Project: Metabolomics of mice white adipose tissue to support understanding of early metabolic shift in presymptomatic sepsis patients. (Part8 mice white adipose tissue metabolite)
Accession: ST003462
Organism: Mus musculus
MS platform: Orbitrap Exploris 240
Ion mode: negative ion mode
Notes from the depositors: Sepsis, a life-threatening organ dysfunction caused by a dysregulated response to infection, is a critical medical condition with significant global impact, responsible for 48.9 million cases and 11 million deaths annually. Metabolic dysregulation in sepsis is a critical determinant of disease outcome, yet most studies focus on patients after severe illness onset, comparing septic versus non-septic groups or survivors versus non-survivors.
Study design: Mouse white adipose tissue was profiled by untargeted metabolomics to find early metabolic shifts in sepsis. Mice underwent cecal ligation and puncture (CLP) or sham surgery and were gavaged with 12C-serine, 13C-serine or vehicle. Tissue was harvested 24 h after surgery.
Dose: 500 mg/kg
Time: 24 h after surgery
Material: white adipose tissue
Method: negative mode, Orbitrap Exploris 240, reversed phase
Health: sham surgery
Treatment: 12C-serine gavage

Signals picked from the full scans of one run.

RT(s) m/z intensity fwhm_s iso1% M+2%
521 410.812 3.4e4 28 - -
521 164.896 3.1e4 6 - -
521 233.890 3.1e4 14 - -
521 482.812 2.7e4 5 - -
521 458.161 9.1e4 3 - -
521 448.132 9.0e4 3 - -
521 505.801 5.6e4 12 - -
521 165.844 3.7e4 59 - -
521 594.838 3.0e4 6 - -
522 325.833 7.6e4 70 - -
522 212.882 6.6e4 22 - -
522 610.810 5.1e4 50 - -
522 223.951 3.9e4 9 - -
522 398.887 3.3e4 11 - -
522 121.923 3.2e4 34 - -
523 378.918 9.4e4 72 - -
523 209.834 9.2e4 57 - -
523 102.934 8.0e4 9 - -
523 353.849 7.5e4 43 - -
523 148.919 6.4e4 66 - -
523 212.921 4.9e4 36 - -
523 160.893 4.8e4 65 - -
523 524.775 4.7e4 50 - -
523 136.984 4.2e4 24 - -
523 679.705 3.5e4 6 - -
523 299.824 3.0e4 5 - -
523 159.008 2.9e4 5 - -
523 343.893 2.7e4 5 - -
523 210.884 7.8e4 50 - -
523 349.903 4.7e4 74 - -
523 147.939 4.2e4 17 - -
523 87.925 3.6e4 36 - -
523 474.192 3.3e4 5 - -
523 306.908 3.1e4 6 - -
523 414.851 2.8e4 11 - -
524 245.887 8.3e4 63 - -
524 347.841 3.3e4 23 - -
524 608.735 3.0e4 9 - -
524 472.812 2.9e4 4 - -
525 236.929 1.3e5 65 - -
525 521.774 1.3e5 88 - -
525 271.929 8.2e4 72 - -
525 247.902 8.0e4 56 - -
525 670.780 7.7e4 59 - -
525 440.886 6.9e4 59 - -
525 363.883 3.2e4 7 - -
525 256.868 2.9e4 8 - -
525 533.774 8.4e4 66 - -
525 222.950 6.8e4 4 - -
525 480.811 4.3e4 53 - -
526 412.192 7.2e4 3 - -
526 276.874 5.2e4 68 - -
526 174.926 5.0e4 69 - -
526 174.951 3.7e4 33 - -
527 655.165 6.6e4 4 - -
528 555.196 1.2e5 4 - -
528 530.205 1.0e5 4 - -
528 203.074 8.4e4 4 - -
528 727.149 8.0e4 5 - -
528 562.181 7.7e4 3 - -
528 611.156 7.6e4 5 - -
528 248.922 6.1e4 10 - -
528 118.993 5.8e4 10 - -
528 159.887 5.7e4 10 - -
528 293.179 5.7e4 5 - -
528 141.936 4.8e4 7 - -
529 551.198 1.2e5 4 - -
529 554.196 1.1e5 5 - -
529 509.205 1.1e5 3 - -
529 751.513 1.1e5 3 - -
529 615.194 1.1e5 4 - -
529 833.539 1.1e5 3 - -
529 509.236 1.1e5 4 - -
529 874.535 9.8e4 3 - -
529 353.200 9.8e4 4 - -
529 102.827 9.7e4 3 - -
529 564.198 9.6e4 3 - -
529 677.238 9.4e4 5 - -
529 146.966 9.0e4 8 - -
529 91.004 8.8e4 6 - -
529 326.188 8.2e4 5 - -
529 93.957 8.2e4 3 - -
529 175.942 7.9e4 8 - -
529 185.947 7.7e4 9 - -
529 186.934 6.8e4 9 - -
529 629.220 6.7e4 5 - -
529 695.135 5.7e4 5 - -
529 229.937 1.2e5 4 - -
529 561.233 1.2e5 4 - -
529 555.239 1.2e5 5 - -
529 495.267 1.1e5 4 - -
529 376.891 1.1e5 8 - -
529 102.934 1.1e5 8 - -
529 687.193 9.4e4 5 - -
529 570.211 8.9e4 6 - -
529 669.162 8.8e4 5 - -
529 189.940 8.5e4 5 - -
529 572.147 8.0e4 3 - -
529 455.313 7.7e4 4 - -
529 726.151 7.2e4 5 - -
529 656.163 6.6e4 4 - -
529 147.942 4.9e4 10 - -
529 104.929 4.6e4 77 - -
530 761.198 1.3e5 6 - -
530 455.188 1.2e5 5 - -
530 647.132 1.1e5 5 - -
530 793.136 1.0e5 6 - -
530 300.920 1.0e5 10 - -
530 692.204 9.2e4 8 - -
530 569.306 9.1e4 4 - -
530 217.953 8.9e4 6 - -
530 803.093 6.1e4 5 - -
530 755.181 5.7e4 5 - -
530 393.249 9.6e4 3 - -
530 100.953 4.0e4 14 - -
531 445.149 8.9e4 3 - -
531 367.907 8.2e4 16 - -
531 133.905 5.1e4 3 - -
531 202.929 4.0e4 7 - -
532 436.132 1.2e5 3 - -
532 394.152 1.1e5 3 - -
532 377.162 1.0e5 3 - -
532 176.949 4.1e4 10 - -
532 363.882 2.7e4 4 - -
533 538.801 3.3e4 4 - -
534 219.950 8.9e4 5 - -
534 126.874 4.6e4 9 - -
534 214.880 3.5e4 11 - -
534 556.817 2.9e4 4 - -
534 288.936 4.1e4 32 - -
534 136.984 3.6e4 5 - -
534 426.829 3.4e4 12 - -
534 271.874 2.9e4 9 - -
534 451.808 2.8e4 3 - -
535 102.934 6.8e4 3 - -
535 410.812 3.8e4 12 - -
536 184.856 6.3e4 9 - -
536 600.007 6.1e4 3 - -
536 205.883 4.9e4 11 - -
536 147.947 4.6e4 20 - -
536 544.818 4.0e4 36 - -
536 669.749 3.4e4 13 - -
536 406.862 3.4e4 5 - -
536 223.951 3.3e4 11 - -
536 398.887 3.2e4 3 - -
536 124.891 3.1e4 11 - -
536 130.984 3.0e4 8 - -
536 132.923 2.8e4 5 - -
536 256.868 2.7e4 6 - -
536 89.941 2.6e4 9 - -
536 544.998 1.3e5 3 - -
536 530.024 7.4e4 3 - -
536 183.856 7.3e4 3 - -
536 511.963 5.5e4 3 - -
536 200.859 5.1e4 11 - -
536 358.841 4.9e4 32 - -
536 212.921 4.9e4 19 - -
536 158.939 4.6e4 12 - -
536 165.844 4.1e4 22 - -
536 174.926 4.0e4 20 - -
536 241.914 3.9e4 7 - -
536 184.890 3.8e4 22 - -
536 237.873 3.6e4 9 - -
536 330.899 3.4e4 7 - -
536 189.940 3.3e4 3 - -
536 299.824 2.9e4 11 - -
536 744.784 2.8e4 11 - -
536 142.929 2.7e4 4 - -
536 157.863 2.6e4 4 - -
537 480.811 4.0e4 20 - -
537 302.874 4.0e4 24 - -
537 209.919 3.7e4 10 - -
537 394.817 3.3e4 12 - -
537 790.695 3.1e4 6 - -
537 105.017 2.8e4 7 - -
537 481.793 2.8e4 4 - -
537 472.812 2.6e4 6 - -
538 447.144 1.0e5 7 - -
538 219.951 9.8e4 14 - -
538 525.087 9.1e4 6 - -
538 175.962 5.4e4 8 - -
538 498.103 4.0e4 3 - -
538 515.131 3.9e4 10 - -
538 187.889 3.8e4 20 - -
538 766.695 3.5e4 13 - -
538 320.833 2.8e4 9 - -
538 593.074 6.7e4 7 - -
538 661.062 6.4e4 6 - -
538 355.849 4.5e4 46 - -
538 330.827 3.8e4 7 - -
538 672.780 3.7e4 6 - -
538 403.849 3.6e4 8 - -
538 348.839 2.8e4 7 - -
539 457.099 1.2e5 6 - -
539 223.901 1.0e5 13 - -
539 462.878 7.9e4 23 - -
539 224.909 5.0e4 69 - -
539 323.169 4.7e4 11 - -
539 624.755 4.0e4 11 - -
539 739.004 3.4e4 3 - -
